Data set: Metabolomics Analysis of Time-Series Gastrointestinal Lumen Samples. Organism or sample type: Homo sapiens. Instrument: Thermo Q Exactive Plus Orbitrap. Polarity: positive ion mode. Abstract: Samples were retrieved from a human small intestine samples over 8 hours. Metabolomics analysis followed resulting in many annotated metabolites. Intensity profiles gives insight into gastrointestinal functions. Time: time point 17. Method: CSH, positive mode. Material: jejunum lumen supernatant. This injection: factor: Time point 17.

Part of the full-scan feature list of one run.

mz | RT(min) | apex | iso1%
196.1801 | 1.52 | 1.5e5 | -
435.2732 | 1.53 | 1.4e5 | -
278.8944 | 1.54 | 1.5e5 | -
314.3065 | 1.54 | 1.4e5 | -
196.1805 | 1.55 | 1.7e5 | -
196.1620 | 1.55 | 1.2e5 | -
144.9828 | 1.55 | 2.4e5 | -
214.0714 | 1.55 | 1.8e5 | -
350.2555 | 1.55 | 1.6e5 | -
374.3028 | 1.56 | 2.0e5 | -
153.0915 | 1.56 | 1.4e5 | -
352.2471 | 1.57 | 5.1e5 | -
448.2923 | 1.57 | 3.9e5 | -
170.1181 | 1.57 | 3.4e5 | -
403.2341 | 1.57 | 2.4e5 | -
172.1338 | 1.57 | 2.4e5 | -
417.3696 | 1.57 | 1.5e5 | -
425.2162 | 1.57 | 1.4e5 | -
431.3861 | 1.57 | 1.3e5 | -
135.0809 | 1.57 | 1.2e5 | -
214.1128 | 1.59 | 1.3e5 | -
580.4108 | 1.59 | 1.2e5 | -
602.2981 | 1.59 | 2.8e5 | -
1039.6746 | 1.59 | 2.7e5 | -
604.2977 | 1.59 | 1.1e5 | -
196.1564 | 1.59 | 1.1e5 | -
136.0824 | 1.59 | 1.1e5 | -
130.5899 | 1.60 | 7.7e5 | -
560.3133 | 1.60 | 6.7e5 | 31
522.1411 | 1.60 | 3.2e5 | -
130.8376 | 1.60 | 3.2e5 | -
606.3109 | 1.60 | 3.2e5 | 32
805.0158 | 1.60 | 2.6e5 | -
680.3145 | 1.60 | 2.3e5 | -
130.8407 | 1.60 | 2.1e5 | -
1043.7094 | 1.60 | 1.9e5 | 75
552.3211 | 1.60 | 1.4e5 | -
670.2871 | 1.60 | 1.3e5 | -
504.3482 | 1.60 | 1.3e5 | -
674.2976 | 1.60 | 1.3e5 | -
135.1021 | 1.61 | 6.0e5 | -
742.2851 | 1.61 | 1.8e5 | -
159.0272 | 1.61 | 1.1e5 | -
590.4281 | 1.61 | 2.9e5 | 22
415.2133 | 1.61 | 1.2e5 | -
426.3593 | 1.63 | 7.1e5 | 21
454.3908 | 1.63 | 6.1e5 | 27
183.1023 | 1.63 | 5.5e5 | -
548.3731 | 1.63 | 5.0e5 | 36
470.3857 | 1.63 | 4.0e5 | -
463.3046 | 1.63 | 3.9e5 | -
424.3436 | 1.63 | 2.9e5 | -
214.1511 | 1.63 | 2.8e5 | -
198.1775 | 1.63 | 2.7e5 | -
530.4075 | 1.63 | 2.4e5 | -
428.3386 | 1.63 | 2.0e5 | -
410.3644 | 1.63 | 1.9e5 | -
411.3237 | 1.63 | 1.6e5 | -
340.2858 | 1.63 | 1.4e5 | -
167.0135 | 1.63 | 1.4e5 | -
341.3064 | 1.63 | 1.3e5 | -
639.4615 | 1.63 | 1.3e5 | -
304.1792 | 1.63 | 1.2e5 | -
382.3331 | 1.63 | 1.1e5 | -
271.1552 | 1.64 | 5.1e5 | -
441.3220 | 1.64 | 5.1e5 | -
384.3123 | 1.64 | 4.1e5 | 18
165.0917 | 1.64 | 3.3e5 | -
347.1998 | 1.64 | 2.7e5 | -
391.2261 | 1.64 | 2.1e5 | -
524.2744 | 1.64 | 1.8e5 | -
396.3488 | 1.64 | 1.6e5 | -
412.3435 | 1.64 | 1.1e5 | -
214.1478 | 1.64 | 5.2e5 | -
121.0653 | 1.64 | 5.1e5 | 9
498.4173 | 1.64 | 4.9e5 | 33
528.4274 | 1.64 | 1.8e5 | -
548.2982 | 1.64 | 1.6e5 | -
299.2593 | 1.65 | 7.6e5 | 19
281.2488 | 1.65 | 2.0e5 | -
283.2756 | 1.65 | 1.8e5 | -
139.1235 | 1.66 | 5.8e5 | -
344.3174 | 1.66 | 5.5e5 | 23
365.2901 | 1.66 | 4.9e5 | -
321.2414 | 1.66 | 1.5e5 | -
594.3788 | 1.67 | 2.5e5 | 20
214.0304 | 1.67 | 3.7e5 | -
172.1338 | 1.69 | 4.1e5 | -
399.2522 | 1.69 | 1.8e5 | -
387.2068 | 1.69 | 1.8e5 | -
303.2542 | 1.69 | 1.8e5 | -
374.3028 | 1.69 | 1.6e5 | -
455.1944 | 1.69 | 1.5e5 | -
352.2472 | 1.70 | 4.8e5 | 25
658.5460 | 1.70 | 1.8e5 | -
188.1288 | 1.70 | 1.7e5 | -
417.3703 | 1.70 | 1.4e5 | -
285.2435 | 1.70 | 1.3e5 | -
170.1181 | 1.70 | 1.2e5 | -
438.2996 | 1.71 | 5.0e5 | 28
